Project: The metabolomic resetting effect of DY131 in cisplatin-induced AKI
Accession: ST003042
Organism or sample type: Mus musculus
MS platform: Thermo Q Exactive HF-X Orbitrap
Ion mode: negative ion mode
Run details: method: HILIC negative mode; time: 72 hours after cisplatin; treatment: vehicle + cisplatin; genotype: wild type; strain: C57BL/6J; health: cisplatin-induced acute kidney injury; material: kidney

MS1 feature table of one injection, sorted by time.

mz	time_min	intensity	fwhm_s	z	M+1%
125.034	5.70	3.6e4	6	-	-
146.023	5.70	3.6e4	29	-	-
164.071	5.70	2.9e4	28	-	-
123.901	5.72	1.9e5	28	-	-
189.087	5.72	1.1e5	3	-	-
199.097	5.72	7.7e4	6	-	-
125.899	5.72	7.6e4	28	-	-
191.019	5.72	2.4e4	12	-	-
104.042	5.72	2.4e4	20	-	-
199.968	5.74	3.6e4	16	-	-
165.039	5.75	1.4e5	7	-	-
112.998	5.77	7.4e4	18	-	-
162.939	5.77	6.4e4	6	-	-
202.119	5.77	5.5e4	6	-	-
236.860	5.77	2.2e4	11	-	-
74.024	5.77	2.1e4	28	-	-
376.905	5.77	1.4e4	13	-	-
167.012	5.78	3.4e4	7	-	-
196.993	5.78	2.2e4	7	-	-
250.145	5.78	2.1e4	25	-	-
308.044	5.78	1.7e4	20	-	-
183.973	5.78	1.4e4	8	-	-
169.061	5.80	1.9e4	6	-	-
160.060	5.81	2.8e4	10	-	-
105.959	5.81	1.3e4	9	-	-
125.017	5.83	1.4e5	4	-	-
280.236	5.83	2.8e4	27	-	-
79.956	5.83	2.7e4	26	-	-
227.201	5.83	2.2e4	25	-	-
215.092	5.84	3.1e4	6	-	-
323.074	5.84	1.5e4	4	-	-
306.171	5.84	1.1e4	19	-	-
235.181	5.84	9.1e3	13	-	-
217.107	5.86	1.0e5	9	-	-
169.086	5.86	4.6e4	5	-	-
153.029	5.86	2.6e4	24	-	-
167.020	5.88	1.8e5	5	-	-
144.065	5.88	6.1e4	18	-	-
255.109	5.88	2.2e4	6	-	-
235.980	5.88	1.7e4	8	-	-
193.071	5.88	1.7e4	8	-	-
174.991	5.89	7.5e4	28	-	-
196.001	5.89	5.0e4	10	-	-
211.000	5.89	4.3e4	3	-	-
176.034	5.89	4.2e4	16	-	-
419.064	5.89	4.0e4	7	-	-
100.003	5.89	3.1e4	27	-	-
203.022	5.89	3.0e4	20	-	-
160.910	5.89	2.3e4	25	-	-
202.025	5.89	2.1e4	12	-	-
241.217	5.89	1.4e4	15	-	-
254.125	5.89	1.2e4	8	-	-
183.004	5.89	1.1e4	5	-	-
211.108	5.89	9.9e3	11	-	-
241.011	5.91	2.6e4	5	-	-
220.006	5.91	1.8e4	16	-	-
149.044	5.94	2.2e5	5	-	-
205.082	5.94	9.6e4	4	-	-
184.097	5.94	2.0e4	4	-	-
191.055	5.96	4.9e4	6	-	-
127.896	5.96	2.7e4	25	-	-
106.040	5.96	1.6e4	10	-	-
185.081	5.97	6.8e4	9	-	-
209.045	5.97	3.4e4	10	-	-
125.034	5.97	2.5e4	13	-	-
311.169	5.97	2.4e4	27	-	-
207.050	5.97	1.9e4	12	-	-
256.119	5.97	1.5e4	5	-	-
108.044	5.97	1.3e4	15	-	-
230.102	5.99	1.0e5	4	-	-
123.055	5.99	2.7e4	22	-	-
139.025	5.99	2.1e4	10	-	-
163.024	6.00	1.6e5	8	-	-
215.092	6.00	7.8e4	4	-	-
143.070	6.00	4.5e4	25	-	-
145.061	6.00	4.3e4	5	-	-
241.119	6.00	3.8e4	6	-	-
78.958	6.00	3.0e4	5	-	-
162.055	6.00	2.0e4	22	-	-
335.039	6.00	1.8e4	5	-	-
264.040	6.00	1.5e4	6	-	-
105.959	6.00	1.4e4	7	-	-
134.864	6.00	1.2e4	10	-	-
236.105	6.00	1.1e4	10	-	-
199.035	6.02	7.8e4	4	-	-
359.098	6.02	7.2e4	4	-	-
229.107	6.02	4.6e4	6	-	-
237.061	6.02	1.6e4	10	-	-
140.034	6.04	2.7e4	8	-	-
293.176	6.04	2.1e4	9	-	-
374.094	6.05	3.8e4	8	-	-
196.993	6.05	2.2e4	8	-	-
132.867	6.05	1.7e4	11	-	-
267.073	6.05	1.3e4	8	-	-
277.217	6.05	9.5e3	6	-	-
271.963	6.05	8.0e3	5	-	-
96.968	6.07	5.3e4	27	-	-
192.989	6.07	4.9e4	5	-	-
216.050	6.07	3.8e4	6	-	-
156.029	6.07	3.5e4	7	-	-
190.016	6.07	3.2e4	9	-	-
234.007	6.07	3.0e4	4	-	-
250.038	6.07	2.8e4	7	-	-
91.029	6.07	2.6e4	22	-	-
315.081	6.07	2.0e4	14	-	-
181.013	6.08	1.4e5	4	-	-
242.102	6.08	6.0e4	6	-	-
269.212	6.08	2.0e4	20	-	-
207.063	6.08	1.2e4	7	-	-
199.169	6.10	2.1e4	17	-	-
146.965	6.11	2.7e5	11	-	-
93.033	6.11	3.6e4	7	-	-
173.985	6.11	3.2e4	7	-	-
254.015	6.11	2.3e4	9	-	-
325.183	6.11	2.1e4	9	-	-
514.672	6.13	1.1e5	4	-	-
188.001	6.13	7.3e4	3	-	-
525.664	6.13	6.6e4	4	-	-
137.023	6.13	4.7e4	7	-	-
513.664	6.14	1.6e5	4	-	-
429.126	6.14	6.8e4	5	-	-
191.019	6.14	4.4e4	10	-	-
309.170	6.14	4.1e4	30	-	-
129.055	6.17	7.7e4	30	-	-
171.026	6.19	1.8e5	4	-	-
113.023	6.21	8.8e4	18	-	-
614.984	6.22	1.3e5	4	-	-
172.957	6.23	2.3e5	3	-	-
152.034	6.25	9.0e4	26	-	-
165.039	6.27	2.9e5	5	-	-
259.130	6.27	1.7e5	4	-	-
85.003	6.27	8.8e4	22	-	-
158.042	6.27	5.1e4	5	-	-
130.086	6.28	1.9e5	228	-	-
241.082	6.28	3.7e4	3	-	-
292.086	6.28	2.9e4	4	-	-
203.028	6.30	1.7e5	12	-	-
123.901	6.30	1.5e5	32	-	-
124.039	6.31	7.1e4	11	-	-
125.899	6.31	6.0e4	39	-	-
166.050	6.31	5.0e4	5	-	-
187.096	6.31	3.9e4	10	-	-
163.024	6.31	3.3e4	16	-	-
160.910	6.31	1.9e4	14	-	-
320.037	6.33	8.5e4	12	-	-
218.006	6.33	2.7e4	11	-	-
145.050	6.34	3.5e4	11	-	-
159.029	6.36	2.8e5	5	-	-
183.076	6.36	4.8e4	6	-	-
242.079	6.36	3.3e4	4	-	-
112.998	6.37	7.4e4	22	-	-
184.097	6.37	1.6e4	5	-	-
290.020	6.39	1.1e5	4	-	-
347.135	6.39	3.4e4	3	-	-
135.029	6.41	2.1e5	7	-	-
265.083	6.41	7.8e4	4	-	-
71.013	6.41	6.0e4	6	-	-
235.953	6.41	4.6e4	9	-	-
82.953	6.41	3.5e4	11	-	-
158.909	6.41	2.9e4	23	-	-
154.036	6.41	2.2e4	14	-	-
249.055	6.41	1.6e4	5	-	-
199.170	6.41	1.4e4	13	-	-
230.066	6.42	1.6e5	7	-	-
193.034	6.42	8.8e4	7	-	-
127.014	6.42	5.1e4	8	-	-
133.013	6.42	4.6e4	6	-	-
105.018	6.42	4.5e4	22	-	-
232.013	6.42	3.8e4	5	-	-
86.024	6.42	3.5e4	22	-	-
294.029	6.42	3.2e4	15	-	-
253.056	6.42	2.6e4	4	-	-
140.034	6.42	2.2e4	27	-	-
208.934	6.42	1.8e4	6	-	-
398.123	6.42	1.2e4	6	-	-
179.055	6.44	8.0e4	11	-	-
213.051	6.44	7.5e4	5	-	-
239.077	6.44	5.8e4	6	-	-
302.072	6.44	2.8e4	7	-	-
127.896	6.44	2.2e4	15	-	-
216.051	6.44	1.7e4	14	-	-
132.867	6.44	1.5e4	6	-	-
337.077	6.45	1.2e5	4	-	-
212.092	6.45	5.4e4	17	-	-
341.109	6.45	3.4e4	3	-	-
244.093	6.45	3.3e4	5	-	-
196.993	6.45	3.2e4	13	-	-
191.019	6.45	3.1e4	13	-	-
315.080	6.45	2.7e4	11	-	-
254.014	6.45	2.1e4	12	-	-
209.045	6.45	1.9e4	21	-	-
269.212	6.45	1.5e4	14	-	-
208.013	6.45	1.3e4	6	-	-
247.989	6.45	1.1e4	8	-	-
306.076	6.45	1.1e4	7	-	-
159.065	6.47	2.8e5	3	-	-
202.035	6.47	2.8e4	6	-	-
189.076	6.47	2.0e4	8	-	-
194.081	6.47	1.2e4	8	-	-
225.064	6.48	7.1e4	4	-	-
